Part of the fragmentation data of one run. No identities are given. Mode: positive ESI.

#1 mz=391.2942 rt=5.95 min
over 20%: 355.2620	309.2567	227.1795	215.1791	213.1645	201.1635	199.1485	159.1158	149.1322	147.1167	145.1006	133.1001	119.0845	107.0848	105.0693
5 to 20%: 337.2525	310.2612	121.0999

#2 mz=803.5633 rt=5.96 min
over 20%: 413.2667
5 to 20%: 415.2792	414.2712	392.2888	391.2859
up to 5%: 644.0112	373.2777	310.1849	237.1105

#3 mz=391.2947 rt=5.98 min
over 20%: 355.2650	309.2556	215.1793	213.1629	201.1626	199.1469	173.1309	161.1314	159.1171	149.1308	147.1160	146.1041	145.1006	133.1000
5 to 20%: 227.1787	131.0858	121.1015	109.0993

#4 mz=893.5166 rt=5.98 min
over 20%: 424.3646	423.3612	145.0477
5 to 20%: 600.4094	599.3910	581.3807	568.4090	567.4083	405.3451	365.3223	273.0598	243.2076	219.1702	217.1934	205.1590	201.1658	141.0152	127.0375

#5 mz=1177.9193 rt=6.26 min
over 20%: 786.5962	785.5932	375.2892	358.2821	357.2790
5 to 20%: 787.5992	767.5843	393.3004	376.2926
up to 5%: 788.6011	768.5843	359.2871	339.2672

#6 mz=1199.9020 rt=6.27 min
over 20%: 808.5783	807.5751	416.2861	415.2821
5 to 20%: 809.5815	433.2942
up to 5%: 810.5863	417.2892

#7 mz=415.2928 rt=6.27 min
over 20%: 413.2339	395.2260	358.2796	357.2799	215.1796	195.1366	181.1188	163.1461	161.1299	159.1163	149.1320	147.1197	135.1165	121.0996	119.0851	107.0851	93.0708	81.0719

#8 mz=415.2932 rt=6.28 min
over 20%: 413.2328	397.3096	396.2315	395.2279	357.2795	321.2453	203.1794	175.1477	171.1146	161.1320	148.1173	147.1154	145.0975	135.1168	121.0996	119.0873	109.1004	95.0842

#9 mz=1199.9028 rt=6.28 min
over 20%: 808.5773	807.5744	416.2847	415.2822
5 to 20%: 809.5806
up to 5%: 810.5731	434.2960	417.2905	357.2749

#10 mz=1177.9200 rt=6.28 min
over 20%: 786.5966	785.5939	375.2888	358.2805	357.2793
5 to 20%: 787.6000	768.5820	767.5739	393.3042	376.2927
up to 5%: 769.5848	415.2829	394.3086	377.2933	359.2867	339.2673

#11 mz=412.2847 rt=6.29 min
over 20%: 397.3098	358.2816	357.2794
5 to 20%: 395.2242	339.2607	334.1746	249.1838	221.1533	215.1765	195.1376	193.1174	163.1492	147.1128	135.1160	133.1012	123.0804	107.0839	93.0680

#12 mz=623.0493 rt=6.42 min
over 20%: 558.0158	540.0073	477.9882
5 to 20%: 541.0054	478.9944	475.9935	457.9846	455.9846	415.9733	413.9755	395.9653	393.9708	353.9550	351.9579	331.9525	125.9908

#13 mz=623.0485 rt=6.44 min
over 20%: 558.0182	540.0056	477.9890
5 to 20%: 541.0035	475.9915	457.9825	455.9870	415.9722	413.9788	393.9704	351.9626	331.9523	289.9449
up to 5%: 478.9869

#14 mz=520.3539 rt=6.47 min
over 20%: 184.0724	104.1063
5 to 20%: 258.1129	124.9984	86.0973
up to 5%: 503.3233	407.2878	337.2730	278.9001	251.1313	237.1091	185.0747	166.0608	165.0889	98.9823	90.9755

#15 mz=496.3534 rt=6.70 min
over 20%: 184.0722	104.1063
5 to 20%: 313.2717	124.9996	86.0954
up to 5%: 185.0760	166.0646	105.1097

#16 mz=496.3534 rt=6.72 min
over 20%: 184.0729	104.1070
5 to 20%: 313.2751	258.1093	185.0744	166.0647	124.9974	123.0407	86.0961
up to 5%: 478.3284	251.1293	237.1149	237.0852	226.9518	209.0485	135.0799	81.0688	71.0713

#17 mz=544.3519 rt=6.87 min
over 20%: 486.2676	485.2652	146.9822	104.1063
5 to 20%: 487.2733	339.2822	238.1169	111.0797	86.0953	80.9472

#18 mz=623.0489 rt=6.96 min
over 20%: 558.0156	540.0057	477.9897
5 to 20%: 541.0110	475.9934	455.9864	416.9565	415.9695	413.9781	393.9696	351.9597	333.9474	331.9517
up to 5%: 289.9429

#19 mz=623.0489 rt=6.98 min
over 20%: 558.0170	540.0066	477.9900	455.9873
5 to 20%: 559.0206	541.0104	475.9949	457.9885	415.9742	413.9764	394.9692	393.9713	351.9583	331.9556	289.9395
up to 5%: 353.9528	329.9576

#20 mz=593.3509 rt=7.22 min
over 20%: 302.1553	301.1551	180.1011
5 to 20%: 303.1656	262.9276	181.1017	137.0589	126.0919	123.0417

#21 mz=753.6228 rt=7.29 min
over 20%: 360.2969	359.2931
5 to 20%: 341.2833	323.2718	263.2037	249.1858	245.2256	235.1684	223.1687	209.1531	195.1370	181.1214	163.1467	149.1325	123.1170
up to 5%: 342.2865	169.1203	135.1148

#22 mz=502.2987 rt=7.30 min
over 20%: 452.2772	451.2715	434.2644	433.2628	416.2504	415.2504	397.2397
5 to 20%: 499.3744	435.2799	417.2672	398.2436	235.1301	231.0570	223.0915	209.0747	153.0849	147.0322	123.0420

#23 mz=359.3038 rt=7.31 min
over 20%: 177.1642	163.1480	161.1339	149.1319	147.1165	135.1161	133.1007	121.1009	119.0846	109.1007	107.0856	95.0853	93.0698	81.0693	67.0542
5 to 20%: 105.0685	91.0533	79.0534

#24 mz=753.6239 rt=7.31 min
over 20%: 360.2971	359.2945
5 to 20%: 341.2837	323.2725	263.2009	249.1840	195.1372	177.1624	163.1471	149.1319	135.1153
up to 5%: 361.3008	342.2880	324.2751	245.2249	223.1681	209.1533	169.1214

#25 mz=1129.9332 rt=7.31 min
over 20%: 360.2984	359.2952
5 to 20%: 753.6010	341.2829
up to 5%: 754.6116	736.5959	735.5945	361.3039	245.2267

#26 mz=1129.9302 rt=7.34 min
over 20%: 360.3000	359.2923
5 to 20%: 342.2873	341.2794
up to 5%: 759.2413	736.5958

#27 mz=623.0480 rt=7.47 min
over 20%: 558.0164	540.0045	477.9878	475.9951	393.9683
5 to 20%: 541.0094	455.9865	415.9756	413.9778	351.9616	331.9514	329.9563	289.9417
up to 5%: 457.9806

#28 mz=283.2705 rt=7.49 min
over 20%: 149.1315	135.1159	121.1007	111.0796	109.0998	107.0848	97.1000	97.0642	95.0851	93.0694	91.0525	83.0851	81.0695	79.0533	69.0687	67.0538
5 to 20%: 125.0954	96.0879

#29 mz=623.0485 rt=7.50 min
over 20%: 540.0054	477.9870	323.2557
5 to 20%: 558.0186	541.0086	475.9921	455.9877	415.9717	413.9801	393.9696	331.9568	324.2577
up to 5%: 457.9853	333.9493

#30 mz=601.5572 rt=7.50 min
over 20%: 283.2619	265.2521	247.2414
5 to 20%: 284.2667	266.2538	248.2442	209.1875	195.1732	181.1577	177.1625	167.1438	163.1482	153.1271	149.1323	139.1107	135.1163	111.0802	85.1013

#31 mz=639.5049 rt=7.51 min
over 20%: 357.2311	340.2249	339.2199	321.2112
5 to 20%: 375.2413	358.2355	345.2372	123.0408
up to 5%: 376.2368	375.1928	341.2156	339.1420	322.2178	311.1552	295.1555	194.0903

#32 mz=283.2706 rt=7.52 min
over 20%: 149.1329	139.1103	135.1160	121.1004	111.0810	109.0997	107.0851	97.1001	97.0644	95.0852	93.0696	91.0541	83.0850	81.0692	79.0540	69.0697	67.0542
5 to 20%: 163.1466

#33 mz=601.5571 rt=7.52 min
over 20%: 283.2627	266.2552	265.2519	247.2413
5 to 20%: 284.2666	248.2450	199.1689	195.1729	191.1793	181.1585	177.1632	167.1421	163.1471	153.1271	149.1310	139.1098	135.1158	121.1007

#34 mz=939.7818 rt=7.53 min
over 20%: 640.4886	639.4880	345.2376
5 to 20%: 641.4930
up to 5%: 643.4749	375.2371	357.2327	339.2184	323.2531

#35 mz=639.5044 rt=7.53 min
over 20%: 357.2313	339.2206	321.2091
5 to 20%: 375.2411	358.2317	345.2349	340.2200	322.2067
up to 5%: 376.2472	359.2311	343.2179	321.1596	283.1094	238.1095	137.0552	111.0781

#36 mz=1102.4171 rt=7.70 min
over 20%: 644.0084	481.3623
5 to 20%: 908.9993	645.0256	482.3854	78.0901

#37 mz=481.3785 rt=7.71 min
over 20%: 441.3663	423.3640	269.2292	247.2075	229.1934	215.1787	203.1811	201.1640	189.1638	177.1618	175.1460	163.1493	161.1291	135.1160	121.0994	119.0850	95.0838	93.0692

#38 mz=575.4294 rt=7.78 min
over 20%: 295.1594	209.0777	197.0781	137.0549	123.0401

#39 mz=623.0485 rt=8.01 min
over 20%: 558.0141	540.0053	477.9878	475.9918	393.9718
5 to 20%: 541.0085	478.9939	455.9857	415.9702	413.9774	351.9538	331.9552	289.9438	125.9916
up to 5%: 457.9843	333.9464

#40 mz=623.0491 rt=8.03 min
over 20%: 558.0173	540.0061	477.9880	455.9836
5 to 20%: 541.0116	475.9940	415.9719	413.9795	393.9693	353.9540	351.9617	331.9522	289.9400
up to 5%: 478.9901

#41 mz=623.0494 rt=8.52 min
over 20%: 558.0167	540.0060	477.9885
5 to 20%: 541.0119	478.9786	475.9976	457.9809	455.9874	415.9711	413.9778	393.9713	353.9537	351.9627	331.9538
up to 5%: 309.9556	289.9398	269.9418	125.9943

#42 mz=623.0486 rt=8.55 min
over 20%: 558.0112	540.0063	477.9890	413.9756
5 to 20%: 541.0120	478.9904	475.9953	455.9879	415.9738	393.9694	351.9563	331.9536

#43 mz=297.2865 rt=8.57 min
over 20%: 149.1327	135.1158	121.1005	111.0797	109.1008	107.0852	97.1004	97.0637	95.0849	93.0700	91.0532	83.0851	81.0695	79.0528	69.0696	67.0541
5 to 20%: 108.0887	77.0386

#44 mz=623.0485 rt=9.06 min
over 20%: 558.0213	540.0056	477.9904	475.9921	455.9863
5 to 20%: 541.0076	457.9805	415.9703	413.9772	395.9658	393.9664	351.9652	331.9529	311.9500
up to 5%: 353.9530	125.9916

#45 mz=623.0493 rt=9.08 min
over 20%: 558.0158	540.0029	477.9889	475.9944	455.9873	413.9745
5 to 20%: 559.0297	541.0087	478.9883	457.9800	415.9731	393.9704	373.9691	353.9574	351.9648	331.9529	289.9397	125.9898

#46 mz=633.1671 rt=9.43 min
over 20%: 631.4562	630.4863	598.3901	389.2967	357.0588	294.8622	284.8175	279.1189	226.9536	223.0963	209.0783	197.0791	184.8880	183.0709	131.0659	123.0380	99.0431

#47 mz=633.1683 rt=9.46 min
over 20%: 631.4902	631.4636	345.1571	309.1279	299.1190	291.1629	289.1396	242.8465	226.9505	221.1138	217.0778	197.0792	193.0834	184.8904	181.0835	163.0731	123.0804	123.0415

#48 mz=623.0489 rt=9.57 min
over 20%: 558.0146	540.0059	477.9878	393.9696
5 to 20%: 541.0204	475.9888	457.9829	455.9880	415.9752	413.9799	351.9633	349.9717	331.9494	311.9455	289.9429	216.9162	123.0413

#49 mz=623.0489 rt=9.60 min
over 20%: 558.0170	540.0051	477.9910	455.9862	393.9697
5 to 20%: 541.0074	475.9914	457.9854	415.9708	413.9763	395.9628	391.9682	331.9518	289.9440	269.9358	237.1119	181.0858	123.0406

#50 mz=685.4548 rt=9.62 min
over 20%: 479.7516	383.1644	365.1986	365.1578	351.2191	325.1662	323.1453	321.1415	295.1530	267.1183	265.0985	239.1201	226.9523	196.1013	193.0856	177.0903	123.0393	90.9767

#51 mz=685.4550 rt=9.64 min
over 20%: 367.1620	351.1824	307.1545	295.1469	265.1005	253.1042	239.0814	226.9436	223.0984	218.9219	216.9239	196.0993	195.0987	181.0838	179.0625	137.0549	123.0407	107.9662

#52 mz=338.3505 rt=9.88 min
over 20%: 296.3294	149.1322	139.1126	135.1160	121.1012	114.0904	111.0796	109.1002	107.0845	100.0751	97.1006	97.0642	95.0851	93.0681	83.0850	81.0692	79.0540	69.0695

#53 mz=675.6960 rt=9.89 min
over 20%: 339.3435	338.3408
5 to 20%: 322.3169	321.3167	303.3020	121.0995	114.0914
up to 5%: 340.3460	336.9266	282.2821	200.9511	149.1308	142.1233	135.1167	128.1059	111.1142	111.0816	97.1003

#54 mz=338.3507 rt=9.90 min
over 20%: 149.1312	135.1164	125.0949	121.1004	114.0907	111.0795	109.1007	107.0850	100.0751	97.1004	97.0641	95.0849	93.0693	86.0598	83.0850	81.0695	79.0544	69.0695

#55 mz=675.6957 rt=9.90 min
over 20%: 339.3448	338.3418	321.3143
5 to 20%: 322.3167	303.3039	200.9518	111.1155	109.1005	97.1011	83.0851
up to 5%: 268.2643	163.1466	149.1329	142.1249	135.1159	128.1055	121.1005	114.0907

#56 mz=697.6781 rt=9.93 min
over 20%: 360.3233
5 to 20%: 361.3235	253.1070	251.1215	237.1074	226.9514	221.1158	197.0799	195.0979	123.0407
up to 5%: 362.8535	351.1706	295.1138	209.0759	193.0812	179.0636	177.0919	158.9624

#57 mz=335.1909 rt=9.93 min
over 20%: 135.1158	125.0951	121.0998	114.0901	111.0794	109.1001	107.0845	100.0758	97.1006	97.0641	95.0847	93.0699	86.0606	83.0846	83.0479	81.0694	79.0540	69.0692

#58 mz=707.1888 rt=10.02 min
over 20%: 437.1909	336.9256	299.1491	295.1518	251.1226	237.1098	226.9512	216.9221	211.0935	209.0741	205.0814	200.9515	197.0810	184.8841	181.0848	161.0170	137.0552	123.0407

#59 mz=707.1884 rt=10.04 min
over 20%: 705.3942	385.1830	381.1875	369.1878	336.9281	311.1429	277.1701	267.1151	251.1246	237.1086	226.9464	216.9235	209.1139	205.0774	200.9501	193.0803	165.0898	123.0384

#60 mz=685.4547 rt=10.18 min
over 20%: 683.6451	683.5981	369.1728	367.1826	311.1316	295.1172	277.1377	259.1210	251.1247	226.9478	216.9221	209.0851	197.0789	193.0829	181.0841	179.0712	168.9868	123.0396

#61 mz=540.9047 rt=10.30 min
over 20%: 539.2833	200.9515	123.0407
5 to 20%: 538.2709	425.2120	409.2180	353.1576	336.9241	295.1555	279.1161	271.1161	270.9803	263.1244	253.1027	237.1073	226.9519	197.0758	195.0996

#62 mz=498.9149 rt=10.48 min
over 20%: 497.2325	226.9521	158.9629	123.0412
5 to 20%: 497.2656	327.1387	295.1488	255.1171	253.1421	253.1047	252.8740	251.1235	237.1088	219.0994	209.0778	193.0813	137.0590	90.9754

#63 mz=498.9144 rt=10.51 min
over 20%: 497.2326	226.9506	158.9629	90.9768
5 to 20%: 496.3362	369.1851	311.1466	309.1647	267.1170	253.1413	253.1015	251.1257	235.1341	209.0746	181.0811	179.0688	165.0535	123.0394

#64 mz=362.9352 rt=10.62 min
over 20%: 226.9518	158.9624	90.9758
5 to 20%: 361.2377	361.1496	307.1548	219.1001	177.0844	163.0714	137.0561
up to 5%: 307.1202	295.1542	289.1522	225.0694	195.0991	179.0667	123.0381	111.0813

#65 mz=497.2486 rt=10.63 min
over 20%: 318.7924	226.9508	158.9639	123.0415	90.9756
5 to 20%: 495.2554	296.1581	279.1237	277.1419	267.1196	263.1261	251.1258	237.1103	235.1316	209.0823	195.1036	121.0620	83.0600

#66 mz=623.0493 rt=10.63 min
over 20%: 558.0184	540.0055	477.9876	226.9504	158.9624	123.0404	90.9759
5 to 20%: 541.0037	475.9895	455.9828	395.9708	393.9767	323.1448	293.1379	237.1070	218.9170	216.9204	181.0807

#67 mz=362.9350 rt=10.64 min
over 20%: 158.9636	90.9763
5 to 20%: 361.2360	361.1449	345.1740	307.1517	307.1156	303.1201	293.1353	237.1069	235.1341	227.0210	226.9536	123.0410	121.0617
up to 5%: 315.1665	189.0491	179.0675

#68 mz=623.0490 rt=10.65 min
over 20%: 558.0101	540.0055	477.9843	393.9684	226.9509	216.9222	158.9629	90.9761
5 to 20%: 621.3422	541.0015	475.9991	415.9765	413.9768	351.9525	323.1499	237.1050	195.0986	137.0570

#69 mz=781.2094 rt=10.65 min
over 20%: 352.8951	226.9515	216.9212	200.9517	197.0795	123.0411
5 to 20%: 779.5056	777.5636	479.2100	437.8719	378.9131	378.8122	370.9900	272.9741	221.1089	218.9255	209.0871	205.0456

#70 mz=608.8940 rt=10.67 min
over 20%: 336.9278	200.9522
5 to 20%: 607.2955	606.4083	472.9037	339.1468	337.9275	323.1477	309.1675	268.9585	267.1219	251.1267	226.9491	216.9189	205.0835	159.0363	137.0573	123.0393

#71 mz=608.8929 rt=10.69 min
over 20%: 200.9509	123.0418
5 to 20%: 425.2086	367.1711	336.9269	311.1423	307.1908	264.1634	251.1313	251.0920	239.1277	237.1096	226.9489	216.9198	197.0784	193.0828	179.0693	177.0887

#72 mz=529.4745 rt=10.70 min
over 20%: 527.4496	527.4097	323.1488	271.1130	253.1071	251.1228	237.1074	226.9529	211.0926	209.0779	200.9538	197.0742	195.0992	190.9196	181.0855	158.9635	123.0437	90.9755

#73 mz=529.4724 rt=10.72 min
over 20%: 527.4494	527.2523	279.1260	253.1064	226.9506	200.9489	197.0816	193.0819	158.9625	123.0807	123.0395	90.9765
5 to 20%: 522.1014	293.1293	223.0910	196.0959	190.9261	180.0723

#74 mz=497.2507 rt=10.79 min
over 20%: 226.9510	158.9637	123.0420	90.9760
5 to 20%: 251.1295	237.1066	223.0957	219.0997	209.0818	205.0798	195.0985	193.0798	181.0430	177.0870	137.0543	132.9880	123.0793	80.9498

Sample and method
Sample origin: Homo sapiens
MS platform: maXis
Material: feces
Clinical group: Crohn's disease
Study: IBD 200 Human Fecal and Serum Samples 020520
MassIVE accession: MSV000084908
